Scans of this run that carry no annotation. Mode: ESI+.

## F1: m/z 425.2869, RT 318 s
Weak [below 10%]:
80.9521; 132.9603; 185.1199; 188.9391; 190.1008; 239.1273; 254.8201; 255.0031; 256.8593; 262.9375; 270.1411; 276.0791; 293.9044; 366.1683
Very strong [above 70% of base peak]:
425.2884

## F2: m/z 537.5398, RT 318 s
Weak [below 10%]:
285.8150; 334.9557; 489.8083
Medium [10-30%]:
123.0405; 144.0934; 194.1322; 256.2665; 281.2926; 283.2852; 284.8117; 285.3411; 359.7892; 462.7564; 505.1846; 515.4255
Strong [30-70%]:
299.3045
Very strong [above 70% of base peak]:
282.2800; 537.5403

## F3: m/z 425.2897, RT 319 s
Weak [below 10%]:
109.0239; 149.0467; 238.0786; 281.2686; 292.9019; 313.2827; 365.2053; 365.3372; 382.9589; 421.7814; 423.2418; 423.3267
Medium [10-30%]:
90.9731; 188.9311
Very strong [above 70% of base peak]:
425.2897

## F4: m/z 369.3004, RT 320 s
Weak [below 10%]:
82.9848; 103.8841; 128.9547; 154.9756; 184.8870; 213.1506; 253.1046; 267.0575; 300.9677; 307.8884; 323.9371; 333.3104; 350.2815; 351.9333; 367.2553; 367.3286; 367.3788
Very strong [above 70% of base peak]:
369.3008

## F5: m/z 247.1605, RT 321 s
Weak [below 10%]:
166.1031; 178.1259; 189.1150; 206.1386; 207.1486; 217.1565; 245.0852
Medium [10-30%]:
103.0021; 125.0883; 176.1233; 177.1264; 185.1237; 194.1340; 204.1376
Strong [30-70%]:
203.1383; 212.1462; 221.1508
Very strong [above 70% of base peak]:
124.0860

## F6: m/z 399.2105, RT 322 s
Weak [below 10%]:
80.9430; 132.9836; 171.0136; 184.0714; 203.0522; 204.0573; 263.9770; 312.7823; 315.1583; 336.8694; 353.8560; 359.9150; 367.9479; 377.2692; 384.3389; 388.2357; 397.3262
Very strong [above 70% of base peak]:
399.2116

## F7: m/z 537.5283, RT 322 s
Weak [below 10%]:
256.2708; 256.3126; 280.8941; 283.2804; 284.8254; 299.2649; 336.9297; 351.2685; 359.7896; 368.2786; 438.8072; 535.3389
Medium [10-30%]:
242.1463; 281.2927; 359.2856
Strong [30-70%]:
299.3052; 537.5342
Very strong [above 70% of base peak]:
282.2809

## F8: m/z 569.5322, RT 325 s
Weak [below 10%]:
342.7798; 508.7609; 567.4213
Medium [10-30%]:
185.1528; 210.9890; 237.1470; 255.9333; 267.9958; 284.2847; 295.2799; 300.1578; 301.2096; 312.7700; 399.7702; 418.6903; 551.5409; 567.3735
Very strong [above 70% of base peak]:
569.5334

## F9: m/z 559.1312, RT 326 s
Weak [below 10%]:
193.0888; 221.9980; 224.0630; 284.0521; 297.0604; 355.0839; 357.0679; 358.8403; 371.0987; 373.0955; 374.0959; 385.1671; 445.1547; 516.7551; 556.3146; 557.1257; 557.2213
Very strong [above 70% of base peak]:
559.1326

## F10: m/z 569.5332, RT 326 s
Weak [below 10%]:
81.0703; 148.0170; 157.0986; 175.0077; 237.1355; 311.2981; 314.3027; 331.3097; 332.2975; 430.3087; 433.2628; 437.1999; 524.0898; 527.4082; 567.7616
Medium [10-30%]:
551.5305; 552.5272
Very strong [above 70% of base peak]:
569.5340

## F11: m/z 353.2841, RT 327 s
Weak [below 10%]:
89.0409; 126.9658; 217.0450; 275.2388; 287.2273; 333.1961
Medium [10-30%]:
95.0138; 97.0982; 101.0396; 129.0729; 131.0862; 147.0824; 295.2801; 332.3100; 349.3142; 353.2813
Strong [30-70%]:
313.2804
Very strong [above 70% of base peak]:
331.3030

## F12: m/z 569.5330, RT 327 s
Weak [below 10%]:
101.0692; 196.8714; 284.8256; 311.2809; 312.9291; 377.7707; 380.8108; 400.7152; 401.1361; 440.0578; 477.1091; 524.9224; 526.0714; 550.8163; 566.5431; 567.2720
Medium [10-30%]:
158.9673
Very strong [above 70% of base peak]:
569.5322

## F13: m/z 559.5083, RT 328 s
Strong [30-70%]:
104.1116; 190.1666; 236.8984; 281.2911; 295.9093; 325.9867; 342.7769; 361.2520; 370.9879; 372.1201; 389.9745; 473.3970; 485.7946; 539.2345; 545.0470
Very strong [above 70% of base peak]:
131.8494; 195.0999

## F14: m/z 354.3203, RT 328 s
Medium [10-30%]:
77.0036; 93.0357; 131.0871; 139.1450; 145.1068; 153.1606; 295.2911; 304.2826; 311.2794; 314.3047; 349.3149; 352.2830
Strong [30-70%]:
89.0406; 113.0772; 147.0847; 332.3073
Very strong [above 70% of base peak]:
313.2946; 331.3016

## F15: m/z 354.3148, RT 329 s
Weak [below 10%]:
75.0260; 95.0161; 101.0404; 107.0496; 111.1155; 129.0709; 211.2470; 216.9364; 261.8911; 295.2859; 314.2974
Medium [10-30%]:
131.0874; 331.2580; 332.3032; 349.3174
Strong [30-70%]:
313.2912; 354.3199
Very strong [above 70% of base peak]:
331.3042

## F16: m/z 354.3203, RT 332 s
Medium [10-30%]:
89.0404; 99.0615; 113.0807; 129.0710; 131.0884; 135.0832; 159.0798; 167.0945; 245.2269; 251.2793; 253.2370; 295.2826; 332.3108; 336.2696; 349.3142
Strong [30-70%]:
103.0539
Very strong [above 70% of base peak]:
313.2972; 331.3038

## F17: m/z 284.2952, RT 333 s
Weak [below 10%]:
135.1165; 137.1296; 186.1849; 233.8973; 235.9061; 244.1123
Very strong [above 70% of base peak]:
284.2971

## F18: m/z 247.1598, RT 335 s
Weak [below 10%]:
136.0727; 149.0097; 165.1094; 176.1229; 206.1377; 209.0663; 219.0681
Medium [10-30%]:
143.0803; 148.0864; 194.1358; 203.1426; 204.1399; 214.7623
Strong [30-70%]:
212.1433; 221.1513
Very strong [above 70% of base peak]:
124.0861

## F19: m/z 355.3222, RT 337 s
Weak [below 10%]:
80.9457; 101.0395; 115.0564; 117.0700; 129.0686; 131.0751; 131.0885; 161.1030; 271.2483; 295.2708; 314.2891; 353.2815
Medium [10-30%]:
99.0604; 313.2891; 332.3038; 349.3138; 355.3198
Very strong [above 70% of base peak]:
331.3035

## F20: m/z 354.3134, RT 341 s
Weak [below 10%]:
77.0025; 95.0121; 113.0748; 115.0738; 119.0911; 164.1185; 288.8881; 295.1287; 314.2956; 349.3334
Medium [10-30%]:
99.0609; 101.0407; 103.0574; 147.0858; 148.0869; 332.3021
Strong [30-70%]:
313.2950
Very strong [above 70% of base peak]:
331.3056

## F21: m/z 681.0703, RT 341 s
Weak [below 10%]:
215.1283; 372.1878; 376.1036; 390.3395; 524.4311; 678.4299; 679.4363
Medium [10-30%]:
341.2731; 350.2830; 350.7782; 354.2960; 359.2786; 359.7848; 360.2758; 368.2840; 368.7862
Strong [30-70%]:
515.4182
Very strong [above 70% of base peak]:
353.2871

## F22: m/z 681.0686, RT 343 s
Medium [10-30%]:
341.2839; 352.7690; 354.2860; 358.7466; 359.2794; 359.9456; 368.2791; 376.0210; 377.7922; 515.1624; 515.4363; 516.0468; 516.4109; 516.9329; 565.1833; 575.9860
Strong [30-70%]:
515.9217
Very strong [above 70% of base peak]:
353.2893

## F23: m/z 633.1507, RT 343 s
Weak [below 10%]:
123.0810; 163.9064; 225.0452; 268.9994; 299.0641; 352.0828; 357.0728; 373.0810; 375.1062; 405.6999; 447.1114; 459.3718; 553.1894; 614.7075; 629.4825; 631.3433; 631.4688
Very strong [above 70% of base peak]:
633.1478

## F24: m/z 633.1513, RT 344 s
Weak [below 10%]:
174.8308; 223.0649; 250.1374; 298.0833; 299.0817; 303.8310; 356.0723; 357.0659; 358.0620; 371.1028; 372.1036; 374.1068; 375.0906; 447.1182; 619.8755; 631.5366
Medium [10-30%]:
373.1006
Very strong [above 70% of base peak]:
633.1512

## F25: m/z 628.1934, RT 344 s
Medium [10-30%]:
224.0708; 225.0517; 267.0010; 281.0521; 283.0442; 285.0079; 297.0903; 299.0586; 356.0735; 357.0663; 372.1011; 373.0983; 429.0817; 430.0884; 446.1211
Strong [30-70%]:
223.0651; 371.1025
Very strong [above 70% of base peak]:
355.0707

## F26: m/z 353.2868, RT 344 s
Weak [below 10%]:
91.0521; 129.0710; 195.2133; 230.2177; 252.0261; 261.2139
Medium [10-30%]:
111.1218; 113.0768; 147.0837; 265.1076; 289.2667; 295.2828; 296.2875; 332.3026; 349.3169
Strong [30-70%]:
77.0038; 313.2900
Very strong [above 70% of base peak]:
331.3051

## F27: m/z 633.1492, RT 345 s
Weak [below 10%]:
223.0616; 225.0610; 226.0709; 281.0504; 299.0615; 312.9082; 355.0762; 356.0628; 357.0732; 358.0737; 360.0594; 371.1028; 372.1087; 373.0993; 374.1026; 470.1089; 631.5847
Very strong [above 70% of base peak]:
633.1514

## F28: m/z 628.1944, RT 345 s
Medium [10-30%]:
149.0451; 226.0389; 227.0368; 249.3103; 285.0084; 297.0824; 300.0571; 341.0157; 357.0723; 373.1036; 429.0838; 445.1212; 447.1027
Strong [30-70%]:
223.0643; 356.0691; 372.1016
Very strong [above 70% of base peak]:
355.0713; 371.1020

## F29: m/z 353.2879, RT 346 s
Weak [below 10%]:
74.9982; 83.0821; 121.0673; 131.0893; 132.0894; 146.1047; 208.2200; 295.2806; 349.3142
Medium [10-30%]:
77.0045; 95.0153; 99.0617; 111.1143; 129.0726; 149.1028; 183.0608
Strong [30-70%]:
313.2904
Very strong [above 70% of base peak]:
331.3046

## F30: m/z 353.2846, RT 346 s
Weak [below 10%]:
75.0205; 85.1013; 97.0454; 113.0698; 115.0534; 117.0758; 129.0728; 131.0909; 156.9982; 205.1644; 219.2096; 313.2876; 314.2929; 332.3124
Medium [10-30%]:
77.0030; 101.0404; 295.2880
Very strong [above 70% of base peak]:
331.3036

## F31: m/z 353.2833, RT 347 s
Weak [below 10%]:
100.0587; 131.0866; 171.1169; 196.0324; 243.2203; 312.8171
Medium [10-30%]:
77.0042; 95.0147; 99.0599; 117.0676; 141.1073; 147.0848; 249.2554; 313.3238; 332.3159; 349.3156
Strong [30-70%]:
313.2905
Very strong [above 70% of base peak]:
331.3040

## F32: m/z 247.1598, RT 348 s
Weak [below 10%]:
148.0851; 176.1218; 182.9735; 189.1109; 206.1497; 207.1421; 222.1509
Medium [10-30%]:
129.0658; 185.1299; 194.1331; 203.1421; 212.1447; 213.1499; 221.1484
Very strong [above 70% of base peak]:
124.0867

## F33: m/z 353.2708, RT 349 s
Weak [below 10%]:
89.0388; 113.0554; 114.0763; 131.0956; 182.1529; 185.8870; 197.1601; 230.1346; 256.1767; 284.1472; 310.2133; 333.2921; 349.2482; 351.3976
Medium [10-30%]:
147.0866; 349.3162
Strong [30-70%]:
313.2921
Very strong [above 70% of base peak]:
331.3071

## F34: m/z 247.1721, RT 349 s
Weak [below 10%]:
128.1432; 175.1081; 177.0930; 182.1129; 184.1130; 206.1333; 221.2083; 222.1491; 243.1207
Medium [10-30%]:
125.0940; 148.0880; 165.1143; 185.1299; 194.1366; 203.1372; 212.1419
Strong [30-70%]:
221.1492
Very strong [above 70% of base peak]:
124.0883

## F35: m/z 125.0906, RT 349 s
Medium [10-30%]:
94.0966; 116.9676
Strong [30-70%]:
115.9659
Very strong [above 70% of base peak]:
125.0884

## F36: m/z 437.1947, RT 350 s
Weak [below 10%]:
122.0304; 179.1829; 266.0859; 284.0243; 301.1729; 378.7566; 408.7500; 418.9669; 435.1282
Medium [10-30%]:
158.9708; 180.0731; 266.8492; 305.2483; 385.4143; 394.7497; 406.7587; 435.1934
Very strong [above 70% of base peak]:
437.1975

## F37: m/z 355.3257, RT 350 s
Weak [below 10%]:
350.3207
Medium [10-30%]:
77.0089; 93.0329; 95.0122; 99.0627; 113.0786; 117.0728; 125.1283; 131.0919; 147.0842; 163.1133; 184.9810; 239.0856; 295.2802; 313.2975; 353.2023
Strong [30-70%]:
332.3085
Very strong [above 70% of base peak]:
331.3056

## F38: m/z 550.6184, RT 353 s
Strong [30-70%]:
80.9452; 140.9543; 147.1758; 156.1020; 162.9126; 266.8488; 291.0935; 299.8434; 312.8636; 335.1917; 345.1932; 364.7865; 423.2094; 444.7014; 446.0361; 490.9495
Very strong [above 70% of base peak]:
298.3442; 503.8337

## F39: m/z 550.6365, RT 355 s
Weak [below 10%]:
80.9476; 140.0667; 165.9232; 208.8258; 233.1121; 293.9051; 299.3499; 350.9968; 391.9811; 400.7351; 405.2194; 456.9454; 534.9506; 535.5201; 545.1403; 547.4216; 548.6282
Very strong [above 70% of base peak]:
550.6332

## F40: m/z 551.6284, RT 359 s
Weak [below 10%]:
90.9762; 256.8235; 282.3066; 301.2041; 309.3234; 328.2184; 359.3967; 400.6778; 402.9837; 415.1123; 455.7701; 489.3037; 508.7504; 511.2870; 549.8157
Medium [10-30%]:
208.8966; 299.3514
Very strong [above 70% of base peak]:
551.6330

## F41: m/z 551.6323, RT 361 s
Weak [below 10%]:
279.1238; 364.2910; 435.8026
Medium [10-30%]:
159.9714; 161.0185; 190.9023; 221.1125; 278.8021; 282.9702; 297.2956; 298.3484; 300.3568; 312.8832; 351.0031; 409.1523; 511.3960; 549.2656
Very strong [above 70% of base peak]:
551.6298

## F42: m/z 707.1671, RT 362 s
Weak [below 10%]:
75.0226; 115.0025; 149.0444; 216.9367; 223.0666; 224.0664; 225.0613; 298.0887; 338.2003; 357.0664; 361.0298; 371.1009; 372.0976; 374.1023; 430.0886; 431.0924; 644.0125
Very strong [above 70% of base peak]:
707.1664

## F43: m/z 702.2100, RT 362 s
Medium [10-30%]:
149.0424; 225.0654; 281.0524; 341.0161; 359.0335; 446.1300; 447.1266
Strong [30-70%]:
223.0656; 297.0806; 299.0624; 356.0737; 357.0712; 372.0982; 429.0899; 430.0881; 445.1174
Very strong [above 70% of base peak]:
355.0695; 371.1033

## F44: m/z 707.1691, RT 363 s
Weak [below 10%]:
223.0639; 225.0596; 299.0778; 300.0715; 343.0210; 355.0644; 356.0730; 357.0681; 359.0276; 371.1005; 372.1037; 373.1053; 429.0962; 445.1241; 446.1227; 447.1165; 448.1281
Very strong [above 70% of base peak]:
707.1666

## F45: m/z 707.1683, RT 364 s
Weak [below 10%]:
223.0643; 268.9991; 281.0518; 297.0845; 300.0601; 355.0664; 356.0717; 358.0698; 359.0314; 371.1167; 372.1024; 373.0972; 431.0846; 433.0911; 434.0384; 448.1075; 690.2989
Very strong [above 70% of base peak]:
707.1693

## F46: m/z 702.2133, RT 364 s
Medium [10-30%]:
149.0444; 225.0574; 266.9994; 281.0530; 343.0207; 358.0673; 359.0275; 373.0994; 446.1283; 447.1090
Strong [30-70%]:
223.0644; 297.0837; 299.0651; 372.1012; 429.0861; 445.1285
Very strong [above 70% of base peak]:
355.0714; 371.1005

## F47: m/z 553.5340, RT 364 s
Weak [below 10%]:
204.9947; 239.2253; 282.2808; 285.2438; 285.8203; 296.1873; 299.3074; 355.0876; 385.8579; 386.0219; 463.7620; 528.7296; 550.7480; 551.5057
Medium [10-30%]:
297.2890; 535.5236
Strong [30-70%]:
551.6317
Very strong [above 70% of base peak]:
550.6323

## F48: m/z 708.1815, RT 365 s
Weak [below 10%]:
184.8909; 187.1087; 190.8997; 207.9684; 241.1469; 349.8214; 352.9050; 355.0749; 375.9922; 411.7656; 416.7159; 447.1031; 487.2400; 621.6882; 663.4302; 664.4739; 671.0746
Very strong [above 70% of base peak]:
708.1730

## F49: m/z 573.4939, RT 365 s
Weak [below 10%]:
83.0176; 151.1495; 191.9008; 205.1917; 208.8940; 216.9255; 217.0829; 247.0982; 282.8249; 346.7907; 378.9543; 395.1277; 436.8593; 527.0952
Medium [10-30%]:
231.1975; 254.8087; 471.6990
Very strong [above 70% of base peak]:
573.4944

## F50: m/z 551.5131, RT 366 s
Medium [10-30%]:
90.9754; 114.9762; 185.9947; 260.9251; 300.3047; 324.9456; 346.3232; 392.6990; 420.7820; 427.7572; 535.9329
Strong [30-70%]:
85.1004; 282.2755; 313.2786; 412.8066; 535.5361; 549.3776
Very strong [above 70% of base peak]:
551.5192

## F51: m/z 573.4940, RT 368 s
Weak [below 10%]:
80.9453; 115.1110; 374.7155; 377.9538; 401.7349; 420.8015; 433.1395; 489.0470
Medium [10-30%]:
99.9872; 230.9052; 259.0503; 406.3396; 433.9102; 509.9792; 510.3533; 533.3568; 570.4589
Very strong [above 70% of base peak]:
573.4979

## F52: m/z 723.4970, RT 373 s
Weak [below 10%]:
158.9600; 372.7609; 439.2123; 473.2801; 496.2679; 551.3327; 552.3260; 607.3828; 608.3398; 613.2635; 665.4603; 685.5511; 687.4533; 721.5084
Medium [10-30%]:
663.4600; 664.4558
Strong [30-70%]:
686.4387
Very strong [above 70% of base peak]:
685.4364

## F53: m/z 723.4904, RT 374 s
Weak [below 10%]:
495.2643; 551.3250; 607.3923; 608.3991; 664.4573; 687.4407
Medium [10-30%]:
663.4509; 686.4362
Very strong [above 70% of base peak]:
685.4356

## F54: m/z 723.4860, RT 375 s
Weak [below 10%]:
495.2661; 551.3364; 607.3845; 664.4591; 687.4341
Medium [10-30%]:
663.4542
Strong [30-70%]:
686.4407
Very strong [above 70% of base peak]:
685.4358

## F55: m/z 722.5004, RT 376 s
Weak [below 10%]:
352.9779; 373.2144; 383.1393; 465.0572; 495.2644; 551.3231; 552.3289; 568.6851; 607.3913; 608.3719; 665.4672; 680.9931; 687.4405; 703.4363
Medium [10-30%]:
663.4548; 664.4539
Strong [30-70%]:
686.4482
Very strong [above 70% of base peak]:
685.4373

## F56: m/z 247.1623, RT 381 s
Weak [below 10%]:
80.9462; 125.0885; 149.0757; 181.9721; 204.8461; 206.0953; 240.8775
Medium [10-30%]:
206.1412
Very strong [above 70% of base peak]:
124.0867

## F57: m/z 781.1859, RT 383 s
Weak [below 10%]:
115.0728; 261.1652; 297.0784; 300.8549; 321.9813; 373.1049; 431.0912; 480.6940; 516.0335; 528.9878; 603.5179; 642.9733
Medium [10-30%]:
285.0102; 299.0662; 356.0664; 374.0970; 446.1169
Very strong [above 70% of base peak]:
781.1890

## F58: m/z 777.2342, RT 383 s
Medium [10-30%]:
190.9818; 299.0861; 301.0125; 356.0695; 409.1128; 430.2184
Strong [30-70%]:
148.9794; 167.0613; 266.9969; 272.7900; 282.0514; 297.0944; 309.8318; 328.9466; 371.1023; 372.1020; 429.0933
Very strong [above 70% of base peak]:
355.0736

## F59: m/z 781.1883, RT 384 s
Weak [below 10%]:
223.0688; 267.9920; 297.0866; 300.0634; 301.0590; 355.0686; 356.0706; 357.0708; 371.0999; 372.0976; 373.1026; 374.0959; 430.0845; 431.0885; 445.1229; 446.1226; 447.1235
Very strong [above 70% of base peak]:
781.1876

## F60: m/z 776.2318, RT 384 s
Medium [10-30%]:
299.0669; 359.0296; 429.0873; 430.0929; 447.1097; 503.1100; 504.1004
Strong [30-70%]:
223.0667; 281.0526; 297.0814; 356.0697; 357.0735; 372.1063; 373.1035; 445.1228; 446.1158
Very strong [above 70% of base peak]:
355.0686; 371.1022

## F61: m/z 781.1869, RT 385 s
Weak [below 10%]:
223.0637; 224.0707; 281.0526; 301.0465; 341.0208; 356.0691; 357.0672; 358.0769; 371.1006; 372.0979; 373.1017; 374.0932; 432.0871; 446.1207; 504.1096; 777.2267; 779.2320
Very strong [above 70% of base peak]:
781.1872

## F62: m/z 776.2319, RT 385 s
Medium [10-30%]:
225.0452; 297.0885; 301.0635; 341.0170; 356.0728; 357.0641; 359.0329; 430.0863; 503.1092
Strong [30-70%]:
223.0630; 285.0100; 299.0680; 372.1035; 373.0963; 429.0874; 445.1245
Very strong [above 70% of base peak]:
355.0749; 371.1002

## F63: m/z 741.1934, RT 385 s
Medium [10-30%]:
150.0506; 210.9973; 239.0979; 283.0558; 300.0559; 341.0265; 355.0757; 359.0300; 361.0380; 372.8407; 373.0757; 415.0370; 429.0858; 503.1108; 504.1112; 569.3690
Strong [30-70%]:
281.0525
Very strong [above 70% of base peak]:
299.0599

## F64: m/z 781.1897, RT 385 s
Weak [below 10%]:
223.0622; 286.0101; 297.0735; 299.0602; 300.0600; 355.0683; 356.0737; 357.0681; 371.1017; 372.1051; 373.0977; 374.1051; 429.1043; 447.1170; 447.4520; 505.1123; 520.1467
Very strong [above 70% of base peak]:
781.1878

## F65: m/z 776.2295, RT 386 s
Medium [10-30%]:
266.9977; 299.0768; 342.0181; 356.0480; 357.0694; 359.0248; 373.0877; 431.0803; 447.1272; 503.1179; 504.1054; 505.1247
Strong [30-70%]:
281.0496; 355.0685; 429.0875; 445.1204
Very strong [above 70% of base peak]:
371.1017; 372.1034

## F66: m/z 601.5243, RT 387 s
Weak [below 10%]:
306.8208; 472.3221; 599.2871; 599.5385
Medium [10-30%]:
80.9489; 132.9878; 197.1120; 236.8683; 244.8472; 283.8452; 286.1680; 316.8904; 319.2006; 374.7468; 451.8015; 497.9679; 583.9966
Very strong [above 70% of base peak]:
601.5201

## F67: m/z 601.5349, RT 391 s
Strong [30-70%]:
196.9903; 198.8620; 238.8563; 316.7724; 365.7809; 370.7967; 376.0693; 384.1483; 402.8647; 474.8278; 545.7549; 546.3145
Very strong [above 70% of base peak]:
200.8609; 264.8540; 284.9145; 381.2914; 557.4999; 561.1783

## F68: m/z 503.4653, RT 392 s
Medium [10-30%]:
258.8224; 270.8866; 440.8582
Strong [30-70%]:
82.9445; 98.9181; 107.9629; 175.9591; 187.9044; 191.8638; 242.9820; 305.0081; 326.9550; 338.1753; 370.8020; 446.7964; 501.3300
Very strong [above 70% of base peak]:
80.9464; 216.9254

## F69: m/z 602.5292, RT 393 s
Strong [30-70%]:
120.9411; 195.1246; 213.0499; 302.8108; 346.2897; 361.8523; 385.7693; 408.1859; 428.0688; 438.2024; 485.0945; 493.0890; 509.6605; 533.9578
Very strong [above 70% of base peak]:
179.0004; 194.9967; 284.8220; 379.0272

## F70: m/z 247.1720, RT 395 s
Weak [below 10%]:
120.9691; 129.9426; 138.9726; 148.0859; 165.1179; 189.1125; 194.8627; 230.1453; 241.8721
Medium [10-30%]:
125.0889; 206.1437; 247.1726
Very strong [above 70% of base peak]:
124.0869

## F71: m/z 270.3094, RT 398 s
Strong [30-70%]:
186.2241; 229.9543
Very strong [above 70% of base peak]:
80.9465; 189.1093; 213.1130; 230.1421

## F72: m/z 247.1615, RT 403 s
Weak [below 10%]:
107.9649; 165.9241; 182.9751; 186.9956; 187.9937; 206.1428; 206.9902
Medium [10-30%]:
148.0875
Very strong [above 70% of base peak]:
124.0863

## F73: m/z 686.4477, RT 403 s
Weak [below 10%]:
257.9502; 299.9268; 328.7359; 332.8755
Medium [10-30%]:
158.9622; 177.0143; 196.8732; 214.9946; 230.9378; 351.8252; 406.7789; 437.8957; 454.8001; 516.7548; 517.0259; 531.2603; 683.4599
Very strong [above 70% of base peak]:
686.4394

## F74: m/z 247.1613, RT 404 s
Weak [below 10%]:
189.1127; 201.9809; 206.1405; 207.1504; 247.1585
Medium [10-30%]:
80.9465; 125.0875
Very strong [above 70% of base peak]:
124.0869

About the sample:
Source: Homo sapiens
Mass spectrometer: maXis
Run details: run type: standard
Title: DrugMetabolism
